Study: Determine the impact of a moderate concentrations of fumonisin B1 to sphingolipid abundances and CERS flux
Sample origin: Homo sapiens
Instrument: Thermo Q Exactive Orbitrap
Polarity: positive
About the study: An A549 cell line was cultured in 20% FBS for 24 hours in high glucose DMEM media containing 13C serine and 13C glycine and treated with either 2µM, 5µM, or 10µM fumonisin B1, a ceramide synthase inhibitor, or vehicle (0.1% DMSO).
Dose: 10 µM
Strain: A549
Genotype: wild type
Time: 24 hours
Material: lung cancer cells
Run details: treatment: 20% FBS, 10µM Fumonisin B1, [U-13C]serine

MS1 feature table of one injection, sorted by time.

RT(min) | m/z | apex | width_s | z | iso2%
10.54 | 739.537 | 1.7e5 | 5 | 1 | -
10.54 | 833.506 | 1.6e5 | 6 | - | -
10.54 | 657.236 | 1.4e5 | 4 | - | -
10.55 | 928.593 | 9.4e5 | 5 | 1 | 50
10.55 | 785.506 | 5.3e5 | 10 | - | -
10.55 | 542.324 | 4.6e5 | 5 | 1 | -
10.55 | 761.517 | 3.9e5 | 9 | - | -
10.55 | 798.280 | 2.2e5 | 4 | - | -
10.55 | 1181.754 | 2.1e5 | 6 | 1 | -
10.55 | 952.578 | 2.0e5 | 5 | - | -
10.55 | 853.539 | 1.8e5 | 4 | - | -
10.55 | 951.577 | 1.7e5 | 3 | - | -
10.55 | 950.574 | 1.7e5 | 5 | - | -
10.55 | 722.534 | 1.5e5 | 6 | - | -
10.55 | 782.545 | 1.4e5 | 4 | - | -
10.55 | 1622.048 | 1.3e5 | 4 | - | -
10.55 | 609.371 | 1.3e5 | 3 | - | -
10.56 | 804.612 | 2.9e5 | 6 | 1 | -
10.56 | 864.576 | 2.3e5 | 10 | - | -
10.56 | 764.544 | 1.7e5 | 6 | - | -
10.57 | 608.466 | 6.8e5 | 6 | 1 | -
10.57 | 809.504 | 4.4e5 | 4 | 1 | -
10.57 | 751.569 | 2.6e5 | 6 | - | -
10.57 | 497.382 | 1.6e5 | 40 | - | -
10.57 | 782.495 | 1.6e5 | 12 | - | -
10.57 | 769.499 | 1.4e5 | 5 | 1 | -
10.58 | 787.523 | 1.6e6 | 5 | 1 | 12
10.58 | 760.513 | 6.0e5 | 10 | - | -
10.58 | 762.520 | 2.7e5 | 8 | - | -
10.59 | 1295.216 | 2.3e5 | 5 | - | -
10.59 | 414.431 | 1.3e5 | 3 | - | -
10.60 | 791.308 | 1.1e6 | 5 | 1 | -
10.60 | 872.529 | 3.6e5 | 4 | 1 | -
10.61 | 649.519 | 1.1e6 | 6 | 1 | -
10.61 | 776.581 | 4.9e5 | 5 | 1 | -
10.61 | 931.532 | 4.9e5 | 5 | 1 | -
10.61 | 873.662 | 3.3e5 | 10 | 1 | -
10.61 | 746.250 | 2.7e5 | 6 | - | -
10.61 | 686.183 | 2.4e5 | 6 | - | -
10.61 | 744.235 | 2.4e5 | 4 | - | -
